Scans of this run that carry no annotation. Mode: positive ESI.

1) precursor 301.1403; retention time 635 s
240.2909[100],
245.2621[13],
283.2578[11],
255.2323[10],
173.1092[7],
284.1957[6],
257.1843[6],
265.2751[4],
106.0979[4]

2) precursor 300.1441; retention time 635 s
283.1886[100],
282.1504[34],
92.0180[17],
240.2701[11],
113.1541[11],
243.0157[10],
264.3220[9],
212.0891[9],
127.9894[8],
223.2136[7],
114.0992[7],
258.1156[7],
208.0040[7],
215.0359[6],
257.2360[4]

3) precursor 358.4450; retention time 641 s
296.8647[100],
253.1132[77],
328.9062[74],
314.7914[74]

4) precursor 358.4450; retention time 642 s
341.2289[100],
340.2180[70],
298.1590[43],
299.1292[40],
323.3240[36],
314.1778[34],
197.1228[27],
272.9640[24],
271.1912[22],
226.1777[22],
266.1527[21],
245.0834[19],
284.0455[19],
211.0815[19],
167.1269[18],
136.9522[17],
270.2627[17],
255.2361[16]

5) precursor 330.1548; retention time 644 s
330.1558[100],
186.0584[17],
145.1045[10],
258.0982[2],
268.2632[1]

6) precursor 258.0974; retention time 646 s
241.0928[100],
240.1090[46],
197.2214[18],
258.0949[15],
198.2012[12],
128.1302[10],
250.1038[8],
134.1199[7],
97.8663[6],
223.2155[6],
170.0660[6],
238.9943[6],
216.9792[6],
186.2394[6],
124.0604[5],
216.1788[5],
140.0827[5],
220.2378[5]

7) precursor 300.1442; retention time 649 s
283.0956[100],
282.0311[71],
239.9990[21],
272.0948[15],
242.0104[10],
195.8793[9],
181.0297[8],
155.0857[8],
210.1775[6],
173.9854[6],
211.1447[5],
221.1801[5],
264.2176[5],
139.0523[4],
241.0603[4]

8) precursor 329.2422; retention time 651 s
311.2165[100],
268.2807[85],
255.1295[45],
312.2162[44],
183.0789[23],
136.9322[20],
197.0935[18],
283.2171[17],
181.0640[16],
310.3353[16],
186.0717[15],
253.1302[14],
269.1267[14],
123.0238[8],
241.2917[8],
251.1171[7],
254.2999[7],
293.2706[6]

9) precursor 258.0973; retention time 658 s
241.2478[100],
240.2254[53],
223.0508[14],
216.1547[14],
215.1367[12],
137.9768[12],
213.1060[9],
184.0383[7],
199.0923[6],
189.2190[6],
83.9739[5],
194.8701[5],
140.0502[5],
222.1983[4],
248.8894[4],
212.1716[4]

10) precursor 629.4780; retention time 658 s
629.4831[100],
573.3101[22],
328.8303[5],
107.9670[4],
357.1482[4],
181.0833[4],
137.0571[3],
274.8645[3],
172.0876[3],
578.7368[3],
365.1956[2]

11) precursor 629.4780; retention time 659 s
573.1478[100],
612.3708[67],
611.4376[58],
545.2654[50],
569.2857[44],
493.0985[39],
544.2324[37],
574.2961[33],
571.5002[27],
570.6100[26],
587.1785[18],
416.4940[17],
610.7495[16],
311.1210[15],
541.1525[14],
561.5580[13],
441.2136[13],
309.1371[13]

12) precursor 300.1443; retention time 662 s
283.2147[100],
282.0973[83],
265.2635[48],
240.1483[33],
156.9982[32],
204.1238[30],
258.3053[26],
167.8535[18],
104.1440[17],
242.2909[17],
105.9822[17],
179.1900[16],
240.9882[9],
228.1516[9],
257.1476[8],
261.9059[7],
150.1496[6],
110.0328[6]

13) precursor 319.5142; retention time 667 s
301.1857[100],
278.9140[85],
302.0284[66],
190.9025[58],
283.1636[24],
107.9442[24],
296.7693[24],
260.1469[24],
273.0860[23],
291.1398[23],
137.1037[21],
303.2129[19],
234.9662[19],
244.0042[19],
223.1376[18],
151.1156[18],
261.1429[17],
219.2802[16]

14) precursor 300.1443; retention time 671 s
283.0580[100],
282.1100[81],
265.2136[36],
203.0636[16],
280.8499[16],
211.1699[12],
212.1760[12],
242.0864[12],
240.2799[12],
156.1564[11],
193.0909[11],
157.0343[11],
136.8302[9],
111.0845[9],
230.1790[8],
254.2621[7],
124.0210[7],
243.0097[6]

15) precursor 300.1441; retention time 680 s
282.2384[100],
283.1411[74],
169.0228[26],
241.0006[23],
240.1442[23],
205.1665[15],
244.0967[12],
117.0374[10],
197.2341[7],
214.8688[7],
152.0811[7],
226.1201[7],
201.0347[6],
198.0498[5],
268.2466[5],
112.0231[5],
245.0279[4]

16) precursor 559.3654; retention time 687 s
503.2139[100],
541.4620[9],
447.1530[6]

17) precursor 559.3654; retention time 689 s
503.1636[100],
541.4004[55],
559.3687[39],
523.4213[26],
550.3687[13],
542.3842[11],
504.2222[10],
417.3417[9],
447.3327[8],
540.6144[7],
461.3734[6],
499.4409[6],
371.2377[6],
475.2132[6],
429.3581[5],
333.2792[5],
501.1985[5],
397.3459[5]

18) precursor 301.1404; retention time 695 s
240.2177[100],
283.2336[23],
245.0578[15],
255.2747[8],
227.0993[7],
171.0598[7],
259.2111[7],
169.0823[6],
241.0439[5],
163.0661[5],
95.1244[4]

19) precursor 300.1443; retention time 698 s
282.0718[100],
283.0633[59],
268.1563[30],
247.0896[27],
240.9639[26],
211.0954[16],
84.0238[15],
113.8853[12],
111.0638[10],
239.2048[9],
120.9640[8],
232.2103[8],
257.9357[7],
214.1286[6],
176.9745[6],
123.0205[6],
90.0705[6],
189.0361[6]

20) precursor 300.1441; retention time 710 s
283.2383[100],
264.2740[67],
282.3243[50],
191.1989[34],
174.9423[31],
240.0008[27],
83.0288[27],
265.2226[19],
168.1165[19],
241.1783[14],
171.1009[8],
155.9653[7],
258.0763[7],
182.2112[7],
245.0238[6],
174.1136[6],
94.1154[6],
226.2822[5]

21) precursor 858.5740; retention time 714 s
802.3088[100],
840.7016[24],
773.0658[21],
760.2438[18],
839.9273[12],
774.0571[8],
798.2401[8],
823.1024[7],
746.2717[7],
841.6360[7],
516.4460[6],
761.3617[6],
743.8295[5],
801.4250[5],
730.4140[5],
776.1964[5],
797.2798[5],
747.9776[5]

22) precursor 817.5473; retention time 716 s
576.1989[100],
632.1915[98],
688.2325[17],
219.1027[10]

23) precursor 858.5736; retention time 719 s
840.2505[100],
802.4475[66],
773.1624[55],
840.9952[43],
800.1530[36],
814.6270[34],
795.5403[30],
722.2574[30],
773.9696[29],
523.2181[28],
822.2379[27],
823.2136[23],
551.4093[22],
646.4385[21],
726.4133[21],
803.0510[21],
281.0700[20],
640.3226[20]

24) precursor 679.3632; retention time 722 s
679.3543[100],
662.3397[86],
661.4481[78],
623.3973[40],
643.5751[33],
618.9980[27],
377.2846[25],
619.6193[23],
593.9117[21],
249.1749[19],
423.3529[17],
542.8193[17],
344.1962[15],
573.3961[13],
645.8200[13],
247.1433[13],
559.1141[13],
581.5543[13]

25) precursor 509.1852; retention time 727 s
453.0577[100],
460.0678[18],
222.9764[13],
279.0336[10],
397.0916[5]

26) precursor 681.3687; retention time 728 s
622.1905[100],
621.1827[74],
618.3539[50],
663.4609[32],
500.4302[26],
262.2570[20],
596.2333[17],
625.2436[15],
561.2969[13],
664.3964[13],
546.6438[12],
501.5205[11],
627.6880[11],
597.2194[10],
673.1301[10],
355.8528[9],
607.2326[8],
593.3024[8]

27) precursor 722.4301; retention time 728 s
102.1276[100]

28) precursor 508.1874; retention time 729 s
459.0617[100],
237.0708[35],
453.1248[29],
311.1153[5],
223.0293[4]

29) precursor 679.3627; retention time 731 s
661.4384[100],
605.4756[62],
621.3895[57],
643.6318[54],
489.2088[48],
594.3484[47],
662.4072[47],
619.4003[41],
401.2704[40],
445.5404[31],
293.3354[28],
469.2456[28],
563.7578[27],
573.2527[27],
393.2372[26],
623.2358[26],
552.1093[24],
547.0913[20]

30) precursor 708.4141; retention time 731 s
621.3755[100],
623.3899[22],
691.6872[11],
622.3205[11],
549.3570[8],
664.5028[8],
650.3885[8],
435.3018[6],
557.3248[6],
690.7498[6],
589.4077[5],
472.6865[4],
586.6603[4],
625.5090[4],
386.2682[4],
654.6158[4],
547.3596[4],
672.7328[4]

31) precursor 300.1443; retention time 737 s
283.0726[100],
282.2530[66],
244.1013[49],
168.0143[14],
228.0245[11],
264.1823[10],
215.0574[10],
114.0598[10],
258.9088[9],
285.2115[7],
224.9973[7],
242.1617[7],
112.9791[6],
239.0222[6],
69.0972[6],
253.3168[6],
244.9813[6],
111.8653[5]

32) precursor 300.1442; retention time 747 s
283.1391[100],
282.2263[86],
254.2807[28],
244.1955[22],
257.9639[19],
240.2327[19],
194.8672[19],
110.0333[15],
283.7529[15],
174.0488[13],
243.1622[12],
255.2610[12],
136.9193[12],
237.8473[12],
241.0049[12],
194.1749[12],
159.1048[9],
138.9875[8]

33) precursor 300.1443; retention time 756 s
283.0826[100],
240.1150[28],
282.2666[23],
205.0484[21],
254.1957[20],
253.2118[19],
264.7770[17],
255.2678[13],
258.0788[12],
218.0520[11],
226.8761[11],
153.0051[10],
111.1421[9],
152.1003[6],
284.9781[6],
236.0944[6],
201.0909[6],
167.1826[5]

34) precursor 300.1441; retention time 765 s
283.1492[100],
282.2453[30],
291.9814[16],
265.1634[13],
240.1624[11],
114.0562[9],
248.0499[8],
283.7984[8],
179.1689[7],
200.1682[6],
168.0969[5],
272.3084[5],
230.2368[5],
137.1793[5],
199.2164[5],
175.1948[4],
189.1458[4]

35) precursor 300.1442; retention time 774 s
283.1477[100],
282.0540[27],
240.0609[14],
158.8218[14],
258.1944[13],
254.2133[12],
253.1218[11],
168.0856[9],
193.9135[9],
255.2114[9],
239.0644[8],
236.1608[7],
237.0331[6],
259.9245[5],
247.1556[5],
259.1153[5],
256.9352[5]

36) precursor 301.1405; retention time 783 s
240.2249[100],
283.1779[9],
231.0909[9],
284.1770[8],
213.1137[5],
187.0689[5],
253.1169[4],
171.0841[4]

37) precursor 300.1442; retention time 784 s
283.3549[100],
282.2454[65],
256.8484[18],
264.1205[18],
240.0287[13],
121.1223[10],
159.0619[10],
149.1261[10],
253.0906[8],
255.2684[8],
258.2276[6],
233.0594[6],
260.1231[5]

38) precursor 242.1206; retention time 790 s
182.0749[100],
200.2139[72],
225.2783[43],
201.0128[25],
206.1666[25],
195.8989[23],
164.1010[22],
81.0601[15],
168.9750[12],
100.9260[11],
181.0970[10],
154.0369[9],
194.7903[9],
111.0830[7],
184.1379[7],
188.0744[6],
123.9615[6],
227.2626[5]

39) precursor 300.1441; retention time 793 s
283.0832[100],
282.2924[41],
240.2254[32],
138.0897[17],
215.0851[16],
267.2521[16],
198.9841[13],
215.9683[13],
236.0735[11],
202.1952[10],
244.0935[10],
225.1484[9],
212.0400[9],
114.0995[9],
205.0474[9],
241.2528[9],
99.9886[8],
264.1862[7]

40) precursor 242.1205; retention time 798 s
182.0746[100],
224.1735[64],
225.1729[26],
200.0176[17],
206.2585[15],
223.2064[13],
154.2002[12],
208.8142[10],
159.1000[10],
207.0312[9],
170.1854[9],
137.1122[8],
121.1130[8],
106.0459[7],
169.1736[7],
127.0289[7],
134.1141[6],
197.0942[6]

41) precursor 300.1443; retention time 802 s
282.1591[100],
283.0724[89],
200.1524[32],
203.1906[23],
264.0709[22],
226.0553[18],
209.0706[16],
252.1786[15],
240.0339[15],
128.0109[15],
258.1514[14],
254.1475[13],
182.0422[12],
126.9900[11],
137.0728[9],
168.9288[9],
271.1829[8],
188.0925[8]

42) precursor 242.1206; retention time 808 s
224.0777[100],
182.0635[54],
183.1790[30],
184.2325[23],
170.1003[18],
196.1125[15],
154.1678[14],
207.2306[13],
200.1538[13],
199.1924[13],
181.1923[10],
123.0935[9],
187.0895[9],
171.2124[8],
197.1209[8],
157.0835[7],
168.0493[7],
140.0223[7]

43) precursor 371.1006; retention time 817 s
285.0098[100],
355.0702[93],
266.9991[66],
281.0516[10],
299.0611[8],
149.0450[5],
268.9780[4]

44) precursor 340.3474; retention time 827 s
323.2677[100],
305.2343[51],
322.2972[24],
304.2496[12]

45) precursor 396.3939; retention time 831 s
376.2976[100],
378.2406[85],
298.0722[83],
284.1729[67],
360.3032[58],
379.1976[58],
336.2141[46],
185.9536[43],
256.0933[37],
337.1042[37],
242.0149[35],
171.9290[29],
193.1140[29],
312.1472[26],
340.2111[25],
308.1525[24],
270.1393[21],
209.0523[20]

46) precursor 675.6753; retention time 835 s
184.0733[100],
338.3418[44],
185.0772[27],
321.3155[14],
186.0773[13],
303.3039[7]

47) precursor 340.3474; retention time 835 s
323.3275[100],
305.3221[43]

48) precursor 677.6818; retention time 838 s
339.3684[100],
340.3557[54],
338.3929[54],
184.0164[40],
659.5815[17],
661.5433[14],
617.5118[7],
660.5313[7],
619.4446[6],
620.2807[5],
592.3563[4]

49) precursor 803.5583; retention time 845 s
219.1365[100],
220.1086[81],
786.4480[30],
221.1196[19],
785.6426[14],
730.3192[10],
203.1342[7],
204.1787[6],
729.2997[4]

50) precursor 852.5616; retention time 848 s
834.5481[100],
767.0504[67],
835.3042[59],
634.1859[36],
793.4429[35],
789.6343[32],
768.3157[32],
546.3303[31],
736.3560[24],
778.4932[23],
421.2736[19],
721.4299[19],
732.4080[18],
776.4846[18],
410.1659[16],
747.9976[16],
816.8087[16],
794.4221[16]

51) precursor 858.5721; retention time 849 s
640.2877[100],
840.6724[75],
822.5469[47],
773.2924[28],
839.8292[27],
841.5327[27],
814.4697[24],
799.3304[19],
774.1342[13],
636.4398[12],
422.2485[12],
604.3876[11],
728.5455[10],
192.9147[9],
823.6817[9],
769.7261[8],
722.3212[8],
553.3478[7]

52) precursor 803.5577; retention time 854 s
219.0512[100],
220.0646[76],
786.3861[40],
221.1034[18],
785.2342[9],
730.3292[9],
203.0150[6],
729.5923[4]

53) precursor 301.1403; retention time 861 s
301.1361[100],
240.1488[84],
283.0729[15],
171.0935[6],
284.0763[5],
245.0460[5],
243.2240[4],
241.1337[4]

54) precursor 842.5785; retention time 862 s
184.0734[100],
757.5341[28],
173.9164[27],
544.3995[26],
492.8421[25],
613.7047[25],
703.9348[24],
561.5308[23],
275.9971[23],
783.8418[22],
275.2531[22],
754.7935[22],
282.7608[21],
134.0919[21]

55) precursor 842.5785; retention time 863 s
757.1544[100],
757.9962[81],
783.4202[75],
824.8475[74],
722.5945[42],
706.7656[38],
824.1683[35],
825.5354[32],
714.4971[32],
781.9764[31],
784.5312[31],
739.9758[25],
465.3291[25],
807.5087[22],
697.4298[22],
806.4655[21],
552.3028[20],
796.6085[19]

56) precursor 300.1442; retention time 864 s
283.1994[100],
282.2785[51],
239.9206[32],
150.0719[22],
185.1906[22],
160.0992[16],
253.9289[16],
97.9331[16],
222.2139[13],
245.2447[13],
255.1747[10],
212.0069[10],
182.1375[9],
241.1240[8],
200.1481[8],
198.0843[8],
272.2309[7],
280.3024[6]

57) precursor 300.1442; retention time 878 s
283.1527[100],
282.1835[41],
241.0013[31],
254.1990[18],
175.1826[13],
156.0302[12],
264.2663[9],
208.1918[8],
258.2095[8],
245.1456[8],
137.0641[7],
225.1354[7],
101.0813[7],
239.2680[7],
210.1002[6],
227.0607[6],
158.0299[5],
255.1201[5]

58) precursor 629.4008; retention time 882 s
611.5385[100],
612.4698[45],
569.4529[43],
499.2614[31],
377.3240[31],
571.4379[28],
610.5719[26],
544.2325[21],
494.1499[21],
438.4728[21],
568.7584[21],
570.2927[19],
493.1238[19],
545.0945[18],
511.3734[18],
539.4084[17],
415.3459[17],
395.3260[15]

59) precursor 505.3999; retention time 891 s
496.7337[100],
487.3076[73],
497.4184[38],
469.3808[15],
488.3310[14],
445.3655[9],
351.2865[9],
357.1821[8],
431.2980[7],
443.1674[7],
427.3061[6],
417.2963[6],
297.2193[5],
307.2106[5],
371.1930[5],
253.1596[5],
447.1877[5],
419.9576[5]

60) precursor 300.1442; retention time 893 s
282.2307[100],
283.1632[53],
258.0359[18],
112.1486[15],
200.0206[14],
265.2742[12],
221.9697[10],
211.0503[8],
97.0358[7],
255.2037[7],
254.2208[7],
237.2935[6]

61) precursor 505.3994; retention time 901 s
496.9024[100],
487.2333[51],
445.1497[14],
488.2884[13],
469.3690[11],
375.1748[10],
444.2220[9],
447.1862[8],
419.9974[6],
417.2322[6],
431.1826[6],
270.9919[6],
150.9930[6],
211.0055[6],
477.3586[5],
420.8975[5],
385.0612[5],
333.9672[5]

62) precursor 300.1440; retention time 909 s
283.1704[100],
282.2308[54],
241.0808[30],
240.0431[25],
265.1872[22],
255.2941[16],
245.0134[15],
166.1482[13],
108.0257[13],
219.7897[12],
111.0853[10],
272.1850[10],
246.1029[8],
241.9418[8],
258.1596[8],
130.1253[7],
199.0003[7],
121.9651[6]

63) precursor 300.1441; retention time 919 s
283.1567[100],
168.0688[50],
240.0890[39],
212.1169[35],
99.9743[28],
222.2335[28],
130.9489[25],
176.2143[22],
71.0824[22],
245.0926[21],
213.9808[20],
258.1647[17],
143.9144[17],
242.1089[17],
256.0749[16],
209.1328[16],
154.1123[15],
167.1314[14]

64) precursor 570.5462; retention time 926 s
272.2600[100],
225.1364[48],
254.2211[22],
328.3113[15],
553.3751[14],
496.4763[13],
135.0362[10],
149.1040[6],
207.0757[5],
123.0372[5],
172.1429[5],
121.0581[5],
137.0649[4]

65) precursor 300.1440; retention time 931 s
300.1402[100],
283.2092[50],
282.2283[36],
254.1923[14],
114.1461[13],
240.0211[12],
182.0219[9],
258.2138[8],
153.1031[8],
265.2384[7],
167.9340[5],
241.0788[5],
212.1634[4],
266.3344[4],
213.0658[4],
123.0224[4],
165.1719[3],
166.1898[3]

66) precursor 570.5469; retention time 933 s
272.2073[100],
225.1085[47],
254.2151[22],
328.2420[16],
496.3609[14],
134.9619[12],
149.0383[7],
271.2116[6],
553.3409[5],
123.0466[5],
137.0474[5],
514.4103[4],
163.0513[4]

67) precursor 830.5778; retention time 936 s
685.5032[100],
645.3804[84],
812.5171[70],
184.0566[46],
784.5509[37],
674.3979[35],
684.4186[34],
743.5286[22],
570.5737[21],
686.4682[17],
745.2408[17],
625.5719[12],
727.3987[11],
771.3294[10],
709.8118[10],
672.5134[9],
588.2386[9],
690.6950[9]

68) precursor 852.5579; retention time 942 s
282.8864[100],
592.4965[40],
570.4182[37],
610.2802[9]

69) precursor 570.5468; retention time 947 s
570.5406[100],
272.3169[95],
225.1779[42],
254.2929[22],
328.3365[16],
496.4464[14],
514.3859[11],
135.0505[11],
123.0443[6],
553.4312[5],
149.0434[5],
137.1310[5],
120.9975[4],
158.1505[4],
172.1853[4]

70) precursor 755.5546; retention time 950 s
184.0733[100],
570.5477[40],
185.0770[13]

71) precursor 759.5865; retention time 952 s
759.5854[100],
741.5723[62],
701.5444[29],
700.5823[29],
697.5560[28],
742.5688[25],
619.4255[23],
699.5812[22],
574.6480[19],
618.7300[19],
505.0723[18],
572.5173[18],
504.1838[17],
723.5472[16],
503.1205[15],
729.5474[15],
698.5878[14],
184.0887[14]

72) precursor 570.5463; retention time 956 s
272.2346[100],
225.1217[43],
254.2199[21],
328.2856[14],
134.9612[11],
149.0501[6],
273.0867[6],
137.0263[5],
271.3336[5],
123.0849[4]

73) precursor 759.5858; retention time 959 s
701.4105[100],
700.3776[88],
741.5441[71],
742.5048[67],
183.9038[53],
281.0523[46],
629.1689[46],
699.5289[41],
685.5251[40],
570.5235[36],
281.9626[36],
555.3334[33],
503.1018[33],
504.2394[33],
505.1328[30],
466.4703[29],
697.5089[26],
430.9780[25]

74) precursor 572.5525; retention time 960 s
273.2691[100],
272.2870[94],
225.1650[48],
226.1889[42],
255.2614[22],
329.3076[21],
254.2581[21],
497.4641[20],
274.2534[18],
134.9996[11],
328.3185[11],
136.0589[9],
137.0806[8],
149.0656[8],
150.1352[7],
123.0133[7],
498.4969[7],
515.5010[7]

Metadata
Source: Homo sapiens
Mass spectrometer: LTQ Velos ETD
Material: blood plasma
Method: LC-MS/MS lipidomics positive mode
Clinical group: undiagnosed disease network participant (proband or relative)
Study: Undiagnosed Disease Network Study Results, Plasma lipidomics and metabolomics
